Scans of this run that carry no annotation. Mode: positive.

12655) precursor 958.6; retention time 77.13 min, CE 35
778.4|0.17
777.5|0.04
761.0|0.09
617.0|1.00
599.1|0.20
338.8|0.03
334.8|0.05

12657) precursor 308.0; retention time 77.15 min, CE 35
286.8|1.00
279.8|0.17

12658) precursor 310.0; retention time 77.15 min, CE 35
292.8|1.00
289.0|0.64
282.7|0.42
280.2|0.11
274.0|0.36

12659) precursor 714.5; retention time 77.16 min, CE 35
573.0|1.00

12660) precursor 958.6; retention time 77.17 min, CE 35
939.7|0.02
778.8|0.11
777.9|0.14
776.7|0.03
761.1|0.13
617.0|1.00
599.1|0.16
338.9|0.04
334.9|0.03

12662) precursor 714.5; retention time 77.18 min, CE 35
573.0|1.00

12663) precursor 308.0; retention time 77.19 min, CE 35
290.1|1.00
289.3|0.10
287.8|0.07
280.7|0.09
271.7|0.14

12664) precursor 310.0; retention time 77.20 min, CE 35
297.8|0.10
291.7|1.00
282.3|0.45
268.8|0.16

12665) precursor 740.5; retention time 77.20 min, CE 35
599.0|1.00

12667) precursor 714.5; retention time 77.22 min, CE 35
573.0|1.00

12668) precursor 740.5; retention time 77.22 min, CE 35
599.0|1.00

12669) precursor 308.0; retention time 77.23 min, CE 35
290.8|1.00
289.2|0.23
287.3|0.89
280.9|0.15
279.8|0.59

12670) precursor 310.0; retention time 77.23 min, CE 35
292.9|0.45
291.7|1.00
279.2|0.06

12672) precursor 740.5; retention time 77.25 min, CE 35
599.0|1.00

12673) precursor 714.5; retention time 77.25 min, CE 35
573.0|1.00

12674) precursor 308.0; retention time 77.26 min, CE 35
290.0|0.93
271.8|0.37
265.7|1.00

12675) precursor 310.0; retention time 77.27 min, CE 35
300.1|0.10
292.1|1.00
267.9|0.11
267.3|0.05
245.9|0.18

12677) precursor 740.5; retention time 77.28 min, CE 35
599.0|1.00

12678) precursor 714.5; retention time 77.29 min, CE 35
573.0|1.00

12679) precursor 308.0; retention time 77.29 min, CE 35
307.6|1.00
291.8|0.01
290.9|0.01
289.9|0.01
287.7|0.01
279.9|0.01
138.8|0.01

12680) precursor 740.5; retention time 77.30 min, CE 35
740.9|0.03
600.0|1.00

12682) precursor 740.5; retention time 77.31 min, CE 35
599.0|1.00

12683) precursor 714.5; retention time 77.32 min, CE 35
573.0|1.00

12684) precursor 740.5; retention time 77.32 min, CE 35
740.9|0.03
599.9|1.00

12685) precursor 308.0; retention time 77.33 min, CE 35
298.7|0.24
290.7|0.56
290.0|0.45
279.7|1.00
269.7|0.19
229.9|0.42

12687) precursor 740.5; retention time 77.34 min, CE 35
599.0|1.00

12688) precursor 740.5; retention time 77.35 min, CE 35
740.9|0.03
599.9|1.00

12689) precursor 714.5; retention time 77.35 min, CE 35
573.0|1.00

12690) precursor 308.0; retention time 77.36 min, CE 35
290.3|0.55
275.2|0.43
266.8|1.00

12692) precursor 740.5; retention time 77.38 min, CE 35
599.0|1.00

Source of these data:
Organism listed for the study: Solanum lycopersicum
Acquired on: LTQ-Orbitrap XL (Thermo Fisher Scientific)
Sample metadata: tissue: fruit; cultivar: Micro-Tom; dev stage: stage 4 fruit; organism: Solanum lycopersicum; ecotype: Micro-Tom
Project: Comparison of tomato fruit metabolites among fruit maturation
